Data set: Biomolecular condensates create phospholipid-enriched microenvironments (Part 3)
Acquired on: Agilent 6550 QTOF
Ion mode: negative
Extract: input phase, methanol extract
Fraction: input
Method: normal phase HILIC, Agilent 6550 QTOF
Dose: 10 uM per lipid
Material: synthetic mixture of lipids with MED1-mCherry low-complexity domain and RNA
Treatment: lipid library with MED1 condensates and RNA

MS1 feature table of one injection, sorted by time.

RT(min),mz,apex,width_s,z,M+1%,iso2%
8.51,565.020,6.0e3,11,-,-,-
8.53,199.170,3.4e4,105,-,-,-
8.53,171.102,2.2e4,10,-,-,-
8.53,244.989,1.9e4,74,-,-,-
8.53,205.032,1.9e4,9,-,-,-
8.53,266.931,1.6e4,17,-,-,-
8.53,218.944,1.6e4,16,-,-,-
8.53,202.999,1.3e4,31,-,-,-
8.53,250.146,1.3e4,32,-,-,-
8.53,213.150,1.1e4,17,-,-,-
8.53,210.992,1.0e4,9,-,-,-
8.53,193.037,9.8e3,8,-,-,-
8.53,170.011,8.3e3,14,-,-,-
8.53,356.888,8.2e3,13,-,-,-
8.53,138.020,8.1e3,13,-,-,-
8.53,186.085,7.5e3,13,-,-,-
8.53,115.040,7.3e3,10,-,-,-
8.53,204.992,7.3e3,15,-,-,-
8.53,463.016,7.0e3,13,-,-,-
8.53,220.003,6.7e3,6,-,-,-
8.54,216.910,3.0e4,17,-,-,-
8.54,197.020,1.3e4,15,-,-,-
8.54,196.922,1.3e4,12,-,-,-
8.54,459.004,9.3e3,14,-,-,-
8.54,185.117,8.9e3,15,-,-,-
8.54,487.018,8.8e3,12,-,-,-
8.54,241.008,8.8e3,9,-,-,-
8.54,103.004,8.4e3,14,-,-,-
8.54,367.213,8.2e3,12,-,-,-
8.54,491.010,8.0e3,14,-,-,-
8.54,129.019,7.3e3,9,-,-,-
8.54,555.015,7.3e3,11,-,-,-
8.54,194.089,7.3e3,12,-,-,-
8.54,527.014,6.4e3,4,-,-,-
8.54,573.016,6.4e3,10,-,-,-
8.54,445.012,6.2e3,11,-,-,-
8.54,535.013,6.2e3,11,-,-,-
8.56,173.081,3.1e4,26,-,-,-
8.56,97.960,2.8e4,19,-,-,-
8.56,296.922,2.4e4,17,-,-,-
8.56,213.186,2.1e4,71,-,-,-
8.56,156.928,1.5e4,16,-,-,-
8.56,455.006,1.3e4,17,-,-,-
8.56,284.941,1.1e4,13,-,-,-
8.56,334.016,1.1e4,14,-,-,-
8.56,325.310,9.7e3,15,-,-,-
8.56,457.012,8.9e3,11,-,-,-
8.56,655.420,8.6e3,15,-,-,-
8.56,149.046,8.4e3,4,-,-,-
8.56,287.009,8.1e3,14,-,-,-
8.56,407.144,7.7e3,11,-,-,-
8.56,397.013,7.4e3,12,-,-,-
8.58,231.011,1.4e4,16,-,-,-
8.58,278.184,1.2e4,16,-,-,-
8.58,274.896,1.1e4,16,-,-,-
8.58,298.024,9.0e3,13,-,-,-
8.58,268.997,8.1e3,9,-,-,-
8.58,140.987,8.1e3,9,-,-,-
8.58,225.147,8.0e3,15,-,-,-
8.58,197.154,7.9e3,13,-,-,-
8.58,471.012,7.7e3,14,-,-,-
8.58,407.018,7.5e3,10,-,-,-
8.58,425.017,6.6e3,11,-,-,-
8.58,294.015,6.5e3,8,-,-,-
8.58,41.997,6.5e3,8,-,-,-
8.58,208.022,6.4e3,9,-,-,-
8.59,253.915,1.9e4,18,-,-,-
8.59,433.015,1.6e4,21,-,-,-
8.59,226.996,1.6e4,9,-,-,-
8.59,334.863,1.6e4,16,-,-,-
8.59,330.027,1.5e4,12,-,-,-
8.59,336.860,1.5e4,14,-,-,-
8.59,212.984,9.3e3,8,-,-,-
8.59,330.895,9.2e3,12,-,-,-
8.59,380.018,8.9e3,12,-,-,-
8.59,257.139,8.8e3,15,-,-,-
8.59,353.037,8.5e3,8,-,-,-
8.59,251.093,8.3e3,13,-,-,-
8.59,356.038,8.2e3,9,-,-,-
8.59,443.014,7.7e3,12,-,-,-
8.59,199.098,7.6e3,13,-,-,-
8.59,270.006,7.3e3,13,-,-,-
8.59,295.020,7.3e3,8,-,-,-
8.59,503.014,6.7e3,12,-,-,-
8.59,320.015,6.6e3,12,-,-,-
8.59,88.004,6.2e3,6,-,-,-
8.59,563.021,6.2e3,7,-,-,-
8.61,374.898,2.1e4,21,-,-,-
8.61,352.039,2.0e4,20,-,-,-
8.61,253.144,1.9e4,67,-,-,-
8.61,183.003,1.5e4,22,-,-,-
8.61,227.131,1.2e4,18,-,-,-
8.61,235.923,1.1e4,18,-,-,-
8.61,158.939,9.3e3,18,-,-,-
8.61,254.009,8.6e3,13,-,-,-
8.61,215.091,8.2e3,7,-,-,-
8.61,127.002,8.0e3,14,-,-,-
8.61,192.911,7.7e3,13,-,-,-
8.61,395.243,7.2e3,11,-,-,-
8.61,209.154,6.8e3,12,-,-,-
8.61,332.026,6.8e3,5,-,-,-
8.61,479.018,6.5e3,5,-,-,-
8.63,99.009,4.5e4,181,-,-,-
8.63,251.129,3.6e4,116,-,-,-
8.63,331.038,3.1e4,12,-,-,-
8.63,189.051,2.0e4,8,-,-,-
8.63,182.989,1.8e4,27,-,-,-
8.63,275.165,1.8e4,68,-,-,-
8.63,153.056,1.7e4,63,-,-,-
8.63,242.148,1.6e4,66,-,-,-
8.63,265.146,1.6e4,67,-,-,-
8.63,365.236,1.5e4,66,-,-,-
8.63,196.904,1.4e4,24,-,-,-
8.63,348.903,1.2e4,15,-,-,-
8.63,199.134,1.2e4,15,-,-,-
8.63,355.007,9.5e3,8,-,-,-
8.63,206.015,9.2e3,16,-,-,-
8.63,333.020,9.0e3,10,-,-,-
8.63,201.113,8.6e3,16,-,-,-
8.63,279.195,8.5e3,15,-,-,-
8.63,381.014,8.4e3,14,-,-,-
8.63,406.160,8.1e3,13,-,-,-
8.63,519.015,7.6e3,4,-,-,-
8.63,617.040,7.1e3,13,-,-,-
8.63,709.071,7.0e3,8,-,-,-
8.63,483.019,6.9e3,13,-,-,-
8.63,524.047,6.5e3,5,-,-,-
8.63,215.128,6.5e3,13,-,-,-
8.63,533.018,6.3e3,13,-,-,-
8.64,353.000,1.3e4,11,-,-,-
8.64,353.212,1.1e4,27,-,-,-
8.64,195.139,1.1e4,18,-,-,-
8.64,409.002,1.1e4,16,-,-,-
8.64,369.008,1.1e4,6,-,-,-
8.64,61.018,1.0e4,15,-,-,-
8.64,299.967,9.4e3,17,-,-,-
8.64,195.066,8.7e3,14,-,-,-
8.64,352.860,8.7e3,8,-,-,-
8.64,399.011,8.5e3,10,-,-,-
8.64,242.220,8.0e3,13,-,-,-
8.64,437.015,7.7e3,15,-,-,-
8.64,379.013,7.4e3,14,-,-,-
8.64,139.999,7.3e3,12,-,-,-
8.64,358.054,7.0e3,12,-,-,-
8.64,266.021,6.9e3,13,-,-,-
8.64,200.999,6.8e3,12,-,-,-
8.66,207.139,3.2e4,94,-,-,-
8.66,236.141,1.8e4,69,-,-,-
8.66,248.081,9.6e3,15,-,-,-
8.66,339.196,9.6e3,16,-,-,-
8.66,345.146,9.3e3,14,-,-,-
8.66,405.019,8.9e3,5,-,-,-
8.66,202.946,7.7e3,13,-,-,-
8.66,116.072,7.3e3,4,-,-,-
8.66,338.896,7.1e3,6,-,-,-
8.68,234.158,3.5e4,110,-,-,-
8.68,293.946,2.2e4,70,-,-,-
8.68,356.009,1.1e4,10,-,-,-
8.68,115.077,1.1e4,16,-,-,-
8.68,403.009,9.7e3,8,-,-,-
8.68,430.835,9.6e3,5,-,-,-
8.68,207.004,9.5e3,9,-,-,-
8.68,335.901,9.2e3,16,-,-,-
8.68,297.243,7.6e3,14,-,-,-
8.68,465.018,7.3e3,14,-,-,-
8.69,382.018,1.0e4,5,-,-,-
8.71,420.003,4.2e4,11,1,29,-
8.72,243.087,3.9e4,10,-,-,-
8.72,276.046,3.4e4,17,-,-,-
8.72,147.030,1.2e4,11,-,-,-
8.76,284.048,2.9e4,15,-,-,-
8.76,100.005,1.5e4,66,-,-,-
8.76,275.088,1.2e4,17,-,-,-
8.78,174.088,3.0e4,18,-,-,-
8.78,182.995,1.6e4,15,-,-,-
8.78,883.503,1.4e4,6,-,-,-
8.79,244.056,1.7e4,11,-,-,-
8.79,460.019,1.4e4,18,-,-,-
8.79,143.074,1.3e4,30,-,-,-
8.81,117.928,1.4e4,58,-,-,-
8.82,159.067,3.5e4,30,-,-,-
8.82,854.361,2.7e4,13,-,-,-
8.82,914.373,1.4e4,8,-,-,-
8.84,753.467,2.1e4,8,-,-,-
8.84,932.338,1.8e4,12,-,-,-
8.84,160.064,1.0e4,5,-,-,-
8.86,88.040,4.3e4,12,-,-,-
8.86,61.988,3.8e4,117,-,-,-
8.86,483.716,1.4e4,6,-,-,-
8.86,261.033,1.4e4,13,-,-,-
8.86,201.077,1.3e4,8,-,-,-
8.86,136.994,1.2e4,25,-,-,-
8.86,180.991,1.2e4,25,-,-,-
8.87,161.045,1.7e4,9,-,-,-
8.87,306.001,1.5e4,17,-,-,-
8.87,302.999,1.4e4,30,-,-,-
8.87,418.075,1.2e4,44,-,-,-
8.87,321.001,1.1e4,23,-,-,-
8.89,142.996,1.2e4,25,-,-,-
8.89,282.033,1.0e4,6,-,-,-
